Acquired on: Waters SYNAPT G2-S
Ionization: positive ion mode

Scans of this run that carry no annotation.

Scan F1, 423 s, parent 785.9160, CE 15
ProductMz	rel_int
84.0808	5
85.0415	5
86.0973	13
184.0743	100
185.0765	7
185.0811	10
268.1030	7
414.5059	7
477.2412	13
518.8565	8
525.1748	5
527.2596	5
605.3144	7
686.3253	6
734.0596	9
739.1024	6
773.9985	8
774.1476	11
774.9073	6
782.4227	5
782.5862	6
782.9168	5

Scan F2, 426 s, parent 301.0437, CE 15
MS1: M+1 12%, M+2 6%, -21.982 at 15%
ProductMz	rel_int
71.9570	48
105.0710	75
117.9600	55
119.0510	32
133.0420	34
156.9803	36
167.0041	48
167.0787	43
171.8616	41
184.0094	59
194.9104	36
197.0490	52
211.9865	57
213.0060	41
215.8652	100
217.8883	50
218.8263	34
222.8098	41
229.1102	36
254.1437	95
267.2129	95
301.0436	34

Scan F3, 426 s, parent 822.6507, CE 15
ProductMz	rel_int
130.0505	54
328.6903	63
387.7401	45
430.1995	35
487.8850	39
630.3390	36
635.3768	37
674.8508	39
707.1840	62
722.0366	40
722.5501	91
731.0753	56
732.4056	47
760.7609	34
786.2471	88
787.1603	45
791.7757	34
793.9261	84
803.8752	59
812.1591	53
812.1895	36
813.6328	100

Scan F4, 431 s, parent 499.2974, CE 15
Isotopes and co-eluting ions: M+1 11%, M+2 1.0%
ProductMz	rel_int
121.0901	2
143.0847	2
145.0967	2
185.9627	2
189.1317	2
210.1344	3
211.1432	3
214.1662	3
227.1795	3
246.9551	2
264.2734	4
274.1463	2
282.2278	2
283.1451	2
303.1569	2
317.3698	2
323.1636	3
336.0555	2
461.2164	2
476.5554	3
485.1753	2
499.2969	100

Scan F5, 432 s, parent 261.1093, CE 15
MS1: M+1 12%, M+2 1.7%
ProductMz	rel_int
54.0481	17
96.9601	22
121.9623	16
132.9043	18
133.9115	29
139.0031	23
140.9512	17
145.0995	26
156.0918	45
163.8830	18
180.8581	25
181.0536	26
184.9028	18
188.2313	25
203.8654	45
204.8679	17
209.1174	31
221.0005	100
222.8914	32
225.1669	19
236.0992	33
261.1103	74

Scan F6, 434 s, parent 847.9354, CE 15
ProductMz	rel_int
52.0362	31
55.0789	29
65.0969	31
66.9508	28
75.0835	69
119.1525	28
149.8376	30
164.1131	29
387.2238	28
779.9975	37
790.2335	30
802.2822	100
813.6362	97
823.8350	25
824.0205	39
826.3630	43
830.5923	50
832.2816	71
836.5645	85
843.9421	31
845.8799	32
846.4213	43

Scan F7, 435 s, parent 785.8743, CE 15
ProductMz	rel_int
86.0967	18
120.0817	4
125.0004	4
173.0595	4
184.0741	100
185.0781	5
209.8312	20
340.7672	5
362.1511	6
415.2046	4
433.2925	5
553.3775	5
555.7388	5
564.2232	4
607.8018	5
656.8144	4
702.9471	5
735.3862	4
780.7861	6
782.3046	7
783.0673	8
784.2950	10

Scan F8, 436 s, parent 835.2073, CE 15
ProductMz	rel_int
82.9005	68
148.1109	51
184.0746	72
195.0871	52
279.0647	54
313.0428	51
495.5760	86
556.2136	92
560.5389	52
645.5479	87
669.9442	68
717.3383	68
725.4274	54
738.7333	52
746.8488	87
756.6608	54
769.0049	100
773.6110	78
787.3730	54
787.7686	56
798.2831	74
798.3639	61

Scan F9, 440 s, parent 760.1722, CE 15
ProductMz	rel_int
86.0968	14
87.1001	2
124.9984	4
125.0025	6
129.1039	2
184.0730	100
185.0751	8
185.0809	3
280.1447	2
592.0617	4
611.4244	2
685.7422	2
694.0463	2

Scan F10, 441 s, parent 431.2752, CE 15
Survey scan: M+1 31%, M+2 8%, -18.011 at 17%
ProductMz	rel_int
122.9733	68
133.0857	51
134.9225	60
171.1392	72
183.0334	49
187.0960	51
188.0995	64
212.9974	55
248.8273	62
255.0888	51
271.0626	47
273.1148	55
289.8591	60
300.0838	49
313.9785	51
321.2070	62
332.1087	100
341.0806	57
354.9166	77
359.2067	53
394.1471	70
405.2056	49

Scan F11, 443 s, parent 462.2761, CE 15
ProductMz	rel_int
133.1037	6
147.1174	9
157.1016	8
159.1205	6
173.1336	10
185.1343	14
200.1483	8
209.1290	8
211.1480	11
215.1790	9
234.1349	6
241.1929	7
242.1922	10
243.2000	7
254.1983	7
319.2450	17
337.2505	16
386.7415	8
437.3793	7
441.6566	7
462.2726	100
462.2815	73

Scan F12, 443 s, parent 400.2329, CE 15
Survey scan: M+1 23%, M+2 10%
ProductMz	rel_int
88.0224	30
104.1054	7
119.9927	20
129.0201	6
132.9571	8
182.9732	9
184.0568	9
185.0075	7
209.1953	10
214.1742	9
241.1511	10
245.0528	8
255.9691	8
289.1157	6
293.0916	7
293.9478	12
302.7897	7
321.2126	11
339.0267	8
342.8306	6
361.0653	6
400.2358	100

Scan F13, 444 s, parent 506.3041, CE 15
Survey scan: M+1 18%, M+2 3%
ProductMz	rel_int
96.0813	6
128.0711	4
199.0944	4
204.0338	4
231.0634	4
233.9594	3
234.2529	3
254.7750	4
262.0031	4
267.0141	3
278.2967	3
282.1160	3
309.1040	8
365.7034	3
378.9459	5
385.4031	3
424.1359	3
457.0678	5
457.1186	16
460.2056	3
461.4044	4
506.3037	100

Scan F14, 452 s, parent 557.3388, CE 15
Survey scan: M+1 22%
ProductMz	rel_int
108.0899	2
139.1696	2
174.1808	2
228.0221	2
230.9938	2
237.1698	2
259.1645	3
349.2938	2
409.8232	2
430.2149	3
434.8728	2
455.5349	3
518.2291	2
523.1976	3
527.9016	2
534.0408	2
537.3226	2
545.0681	3
550.0986	2
551.7896	3
557.3306	44
557.3411	100

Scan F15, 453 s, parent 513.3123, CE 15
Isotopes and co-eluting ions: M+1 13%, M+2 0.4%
ProductMz	rel_int
158.9653	1
169.1000	2
184.9813	2
190.9233	2
199.0944	2
236.0922	1
257.1735	2
279.2495	3
310.1166	1
337.2446	3
337.2561	2
444.2612	2
447.8527	1
449.7837	1
451.2827	2
457.6704	2
462.2545	1
462.2639	2
468.1942	2
476.4641	3
505.7997	3
513.3133	100

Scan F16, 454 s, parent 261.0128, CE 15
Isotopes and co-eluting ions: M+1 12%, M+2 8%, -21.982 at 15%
ProductMz	rel_int
56.0213	20
61.9685	28
66.0600	72
69.8857	100
72.8907	40
74.0408	23
84.9197	75
85.0597	88
85.8885	19
93.9033	28
110.0934	20
127.0246	56
143.0629	21
148.9848	41
151.9178	19
156.0068	29
170.0370	22
172.8897	28
208.2237	25
218.0744	30
237.7735	32
238.9609	29

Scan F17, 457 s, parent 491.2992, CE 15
ProductMz	rel_int
120.0429	18
121.1013	10
125.0053	30
140.8722	15
175.0564	16
203.1080	13
233.8202	21
233.9629	14
235.2135	13
263.1343	12
275.1524	14
286.8162	15
297.1417	12
341.6938	21
366.1417	15
376.2006	15
428.1003	12
430.7858	11
432.2514	35
438.1540	22
476.1751	16
491.2985	100

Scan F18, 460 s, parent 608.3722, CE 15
ProductMz	rel_int
89.0591	1
104.0461	1
179.2157	1
252.1089	1
341.2396	1
348.0531	1
422.1255	1
434.8366	1
519.8315	1
527.1172	1
527.3940	1
546.2504	1
559.9912	1
564.1926	1
564.9991	1
579.5681	1
582.6920	1
586.7933	1
589.3149	1
595.3538	1
596.0479	2
608.3732	100

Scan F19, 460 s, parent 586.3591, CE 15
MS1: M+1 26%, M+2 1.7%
ProductMz	rel_int
89.0593	2
133.0895	2
185.0814	1
251.2218	1
292.8288	1
310.8898	1
324.6848	2
331.1700	1
431.4989	2
437.0827	1
472.5188	1
481.0927	1
482.7143	1
506.7462	1
507.0808	1
511.1292	1
516.6137	2
555.9548	1
570.6528	1
581.2001	1
584.2972	2
586.3597	100

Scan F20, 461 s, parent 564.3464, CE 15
ProductMz	rel_int
89.0612	1
136.9024	1
145.0176	1
243.1288	1
295.8749	2
345.8370	2
373.3742	1
435.8363	1
443.6733	1
495.3162	1
496.3236	1
511.2805	1
516.8522	1
519.5707	1
520.1134	1
530.2812	1
542.5181	1
546.9224	1
547.5773	2
548.1425	1
550.6373	3
564.3475	100

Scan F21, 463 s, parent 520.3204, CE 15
ProductMz	rel_int
107.8900	2
154.0780	2
171.1205	2
246.1318	2
275.0833	2
313.0247	3
340.0363	2
341.1557	2
384.8480	2
387.8278	2
433.4394	2
439.2076	2
441.1634	2
456.3273	2
475.6530	3
478.3211	2
481.0927	2
490.2224	2
492.6930	2
492.7720	2
498.2775	2
520.3195	100

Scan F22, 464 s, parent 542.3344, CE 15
ProductMz	rel_int
87.0444	2
90.9766	2
231.9709	3
257.1081	3
289.1499	3
317.1730	2
341.2743	4
344.7712	2
367.1640	3
387.2405	3
405.8487	2
461.2451	2
488.3839	7
492.4196	4
497.2097	3
500.3044	3
503.2455	3
506.3026	3
512.7164	3
523.0067	3
525.9612	8
542.3316	100

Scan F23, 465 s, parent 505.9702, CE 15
ProductMz	rel_int
107.0652	4
146.9097	5
148.0312	4
188.9819	3
229.1044	4
265.0560	4
278.2096	4
282.1321	4
296.7917	5
310.9706	4
333.8255	4
393.2054	4
441.3535	6
459.2938	10
461.9212	5
468.9276	4
469.2801	8
470.2964	3
471.6965	4
475.7864	5
487.1181	5
505.9664	100

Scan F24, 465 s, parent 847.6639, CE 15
ProductMz	rel_int
84.0808	39
165.0376	56
217.0994	39
318.1795	45
492.3275	36
566.4565	68
582.1437	99
621.6598	41
658.5966	40
667.0626	59
689.6895	45
697.1097	51
757.3529	36
777.1874	78
787.0005	100
796.8702	41
796.9383	78
797.7398	37
809.4090	49
812.2664	36
813.9175	39
837.4398	96

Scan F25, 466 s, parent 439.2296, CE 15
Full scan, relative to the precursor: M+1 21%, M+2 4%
ProductMz	rel_int
55.9608	3
65.0096	7
67.9654	2
71.1009	4
72.8882	6
104.0173	4
134.0121	5
148.0317	2
155.0291	2
171.1008	2
192.0559	2
211.0955	4
213.9481	6
219.2456	2
229.1470	4
283.2887	2
292.3260	2
343.0821	2
353.6635	4
367.8416	4
423.0323	2
439.2296	100

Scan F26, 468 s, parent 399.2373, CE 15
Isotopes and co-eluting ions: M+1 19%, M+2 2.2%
ProductMz	rel_int
167.1110	53
170.9967	36
192.0256	45
201.0226	36
225.0209	64
229.0884	47
235.0575	45
244.9021	40
245.0871	47
245.8817	48
246.0496	72
261.1142	41
262.2544	91
283.1505	72
302.1165	40
303.1199	48
313.1600	50
321.2103	100
329.2941	62
356.7623	86
357.1356	43
360.1775	59

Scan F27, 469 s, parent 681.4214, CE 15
ProductMz	rel_int
141.0686	1
169.1349	1
181.1052	2
254.1867	1
291.0523	1
460.7544	1
494.1581	1
534.9722	2
582.1144	1
598.9006	1
615.3817	2
618.1625	1
636.3350	1
646.3656	1
658.0511	1
660.8975	2
661.5925	3
667.2910	1
673.7637	2
674.9269	2
677.4105	1
681.4233	100

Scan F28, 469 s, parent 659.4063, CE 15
ProductMz	rel_int
226.2194	1
300.1740	1
346.7869	1
373.2123	1
379.7820	2
456.7695	2
492.2882	2
551.7921	1
559.1183	1
585.0685	1
607.4895	1
614.0334	2
615.6521	1
617.1819	1
618.2515	1
619.1101	2
623.0124	1
623.3829	1
632.8242	1
637.8694	1
640.3325	1
659.4064	100

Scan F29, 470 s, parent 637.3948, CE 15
ProductMz	rel_int
81.0456	1
144.9733	1
156.0762	1
187.1297	1
299.1835	1
314.0229	1
348.1457	1
375.1967	1
437.1827	1
437.2065	1
485.2021	1
551.5557	1
593.6540	1
599.3438	1
602.8784	1
613.5363	1
621.8793	1
623.3685	1
635.3400	1
635.6797	1
635.8330	1
637.3958	100

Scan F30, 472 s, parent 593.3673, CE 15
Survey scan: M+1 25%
ProductMz	rel_int
156.1408	6
165.1043	3
184.8892	2
259.0593	2
294.1921	2
373.1112	2
392.9839	2
398.2403	2
400.4145	5
411.7460	2
430.2194	1
476.4149	2
488.5626	2
495.2770	2
540.1743	2
554.9847	3
559.7870	2
569.6850	2
574.0107	3
574.3234	3
579.9086	2
593.3675	100

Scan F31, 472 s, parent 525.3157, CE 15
ProductMz	rel_int
149.0249	5
159.9748	6
179.0988	4
215.9966	100
251.8237	4
259.9301	10
271.0625	5
341.3024	5
359.1997	4
367.1337	4
398.2405	12
403.1571	6
414.7875	4
422.0703	4
425.6897	7
452.0818	7
455.0533	4
482.7001	5
491.7911	5
497.6805	6
511.6575	4
525.3155	94

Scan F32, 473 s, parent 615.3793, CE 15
ProductMz	rel_int
89.0620	3
201.7601	6
272.9418	4
325.1791	8
332.1314	5
432.2278	4
478.2832	3
498.1516	17
498.5709	3
499.1473	3
508.0734	4
534.9883	4
546.4497	6
557.1539	17
557.1656	25
558.0865	3
558.1745	3
582.8381	4
582.8560	6
594.3558	5
601.5963	6
615.3824	100

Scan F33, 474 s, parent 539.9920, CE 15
ProductMz	rel_int
100.9306	4
113.0537	34
167.2056	100
261.1318	3
274.9819	4
293.1756	5
308.7166	3
378.6805	4
394.7189	3
395.1828	4
398.2535	3
407.1952	3
407.2217	6
436.3985	4
487.2990	5
498.7335	4
503.3178	4
519.9830	5
529.5471	3
533.8099	5
537.9833	6
539.9944	37

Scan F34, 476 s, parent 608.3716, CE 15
ProductMz	rel_int
237.1409	2
292.2640	1
319.3357	9
377.6669	1
411.2139	1
432.2283	2
448.2288	1
479.7337	2
511.9750	1
529.3183	1
532.0069	2
547.1044	1
549.3566	1
558.6515	1
572.3629	2
573.3343	1
578.4875	1
584.5563	1
585.0191	1
588.6989	3
594.0076	2
608.3707	100

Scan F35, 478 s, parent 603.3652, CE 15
ProductMz	rel_int
89.0593	7
145.0155	7
160.1446	7
162.9703	7
184.8912	7
203.1782	7
415.2321	8
499.2809	8
541.9710	15
545.8956	7
549.3174	7
560.0109	9
564.3566	7
579.0081	8
579.3632	7
583.3563	11
584.5980	8
585.3549	7
585.7919	12
598.0870	14
603.3589	100
603.3742	98

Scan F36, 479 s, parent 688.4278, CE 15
ProductMz	rel_int
184.0709	3
362.7674	2
394.1288	2
539.2654	2
581.4711	2
592.7968	2
592.9185	2
601.6052	1
606.8796	2
608.7208	1
627.0944	3
654.1921	2
654.8540	2
659.0101	2
660.4043	2
666.5046	2
666.7360	2
666.7888	2
667.0576	2
667.0735	2
667.3878	5
688.4288	100

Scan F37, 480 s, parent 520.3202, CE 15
ProductMz	rel_int
50.0751	2
57.0572	1
57.9212	1
70.0337	2
86.9720	1
107.9968	1
168.0556	2
176.1682	3
185.0738	1
186.1027	2
190.8040	2
190.9912	1
198.2413	1
205.8470	1
240.1087	1
325.2973	1
395.2590	1
432.2598	1
461.7121	1
508.5207	1
513.0899	1
520.3206	100

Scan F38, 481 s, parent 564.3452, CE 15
ProductMz	rel_int
76.1012	2
263.1550	1
303.1370	1
332.1773	1
361.6934	2
433.1238	1
433.3255	1
456.2534	1
477.2592	1
480.1767	1
492.9898	1
498.3056	1
517.3126	1
520.6479	1
521.3240	1
522.2531	1
534.8171	1
544.6635	3
547.7324	1
550.3503	1
557.3405	1
564.3458	100

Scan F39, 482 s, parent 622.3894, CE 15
ProductMz	rel_int
89.0596	2
98.9755	2
261.0998	1
273.7140	1
405.7469	1
431.2131	2
491.6925	1
522.1675	2
525.6609	2
547.3062	2
563.2151	2
569.6978	3
578.3504	2
593.3345	2
593.3768	2
596.6747	1
608.9695	3
609.1074	3
609.7877	3
612.1672	2
620.1265	2
622.3908	100

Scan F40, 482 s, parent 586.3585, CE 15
ProductMz	rel_int
147.9266	1
233.1876	1
263.2588	1
348.0214	1
379.8493	3
387.1308	1
419.1942	1
465.7559	1
500.9657	1
520.8323	1
520.9702	2
539.9813	2
540.2925	2
546.0314	1
549.8293	2
553.2370	2
559.3438	2
563.9954	1
564.2013	2
564.8051	2
565.0026	1
586.3604	100

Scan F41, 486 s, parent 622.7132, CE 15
ProductMz	rel_int
147.1021	3
195.0778	4
243.1158	5
335.6932	3
346.6916	3
347.2497	3
352.1926	3
371.2469	4
419.2253	3
421.2325	3
427.2194	4
509.0316	3
579.3590	3
583.3416	3
590.1126	6
592.8551	4
593.6854	6
604.0193	6
608.6143	4
611.9515	7
616.7432	6
622.7115	100

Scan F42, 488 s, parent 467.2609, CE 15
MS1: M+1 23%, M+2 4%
ProductMz	rel_int
62.9860	1
86.0958	1
129.0203	1
153.9735	1
184.0740	5
408.6838	1
455.5132	1
467.2611	100

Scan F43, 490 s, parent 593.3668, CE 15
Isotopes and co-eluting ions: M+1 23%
ProductMz	rel_int
365.9323	1
474.7112	1
533.9749	1
549.6686	1
574.0263	1
578.1087	1
579.1415	1
593.3669	100

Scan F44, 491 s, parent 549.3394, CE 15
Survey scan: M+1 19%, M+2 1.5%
ProductMz	rel_int
549.3408	100
549.3721	1
549.6666	5
549.7878	1

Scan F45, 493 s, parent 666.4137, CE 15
ProductMz	rel_int
665.4202	1
665.4421	5
665.8969	1
666.4150	100
666.4505	2
666.6454	1
666.7378	4
666.7491	2

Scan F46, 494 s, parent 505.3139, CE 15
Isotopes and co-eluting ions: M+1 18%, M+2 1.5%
ProductMz	rel_int
184.0769	1
453.2769	1
505.3151	100

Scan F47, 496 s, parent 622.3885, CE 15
ProductMz	rel_int
570.2878	3
622.3882	100

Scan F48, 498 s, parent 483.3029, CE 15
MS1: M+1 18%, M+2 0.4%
ProductMz	rel_int
89.9822	2
105.0353	1
334.2013	1
352.1843	2
371.2784	1
375.2434	1
377.2060	1
434.6693	1
435.2627	1
446.1441	1
447.2790	1
453.8776	1
468.2940	1
483.3024	100

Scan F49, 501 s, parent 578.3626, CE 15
ProductMz	rel_int
490.2083	1
578.3625	100

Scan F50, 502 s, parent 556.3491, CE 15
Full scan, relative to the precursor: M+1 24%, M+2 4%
ProductMz	rel_int
555.5305	1
556.3490	100

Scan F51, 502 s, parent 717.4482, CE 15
ProductMz	rel_int
695.4426	1
717.4486	100

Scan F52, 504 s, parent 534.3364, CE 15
ProductMz	rel_int
107.1400	1
534.3366	100

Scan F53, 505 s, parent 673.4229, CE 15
ProductMz	rel_int
672.0765	1
672.4074	1
673.4227	100
673.4772	1

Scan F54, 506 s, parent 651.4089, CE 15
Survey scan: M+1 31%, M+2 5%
ProductMz	rel_int
633.8906	1
651.4090	100

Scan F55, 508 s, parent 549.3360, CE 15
ProductMz	rel_int
89.0606	4
120.9664	4
182.0728	3
184.0773	2
255.0137	2
331.7367	2
369.7027	2
373.2181	3
385.6855	2
407.2564	2
461.7727	5
469.0898	2
469.7990	4
481.3141	2
492.2646	3
499.2186	2
505.2416	3
506.2424	9
508.9075	3
530.3290	4
535.5833	5
549.3392	100

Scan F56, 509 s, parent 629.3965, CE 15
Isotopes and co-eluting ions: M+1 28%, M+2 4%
ProductMz	rel_int
625.6696	1
629.3966	100

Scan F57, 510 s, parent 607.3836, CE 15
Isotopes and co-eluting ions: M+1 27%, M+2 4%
ProductMz	rel_int
607.3839	100
607.7087	1
607.7205	1

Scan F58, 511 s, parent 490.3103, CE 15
ProductMz	rel_int
125.0010	1
184.0751	3
261.1078	1
301.1669	1
417.2634	1
431.2635	1
490.3107	100

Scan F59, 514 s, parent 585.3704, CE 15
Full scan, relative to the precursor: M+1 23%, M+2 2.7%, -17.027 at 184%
ProductMz	rel_int
584.3705	1
585.3699	100

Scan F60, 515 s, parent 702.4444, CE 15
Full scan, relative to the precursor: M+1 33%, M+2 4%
ProductMz	rel_int
184.0730	3
702.4440	100

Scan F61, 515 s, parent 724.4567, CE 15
ProductMz	rel_int
230.8113	2
724.4573	100

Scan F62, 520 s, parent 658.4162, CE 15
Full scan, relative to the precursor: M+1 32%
ProductMz	rel_int
657.4017	1
657.5980	1
658.4164	100
658.6943	1

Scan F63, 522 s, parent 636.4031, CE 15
ProductMz	rel_int
635.4300	1
636.4034	100
636.7270	11
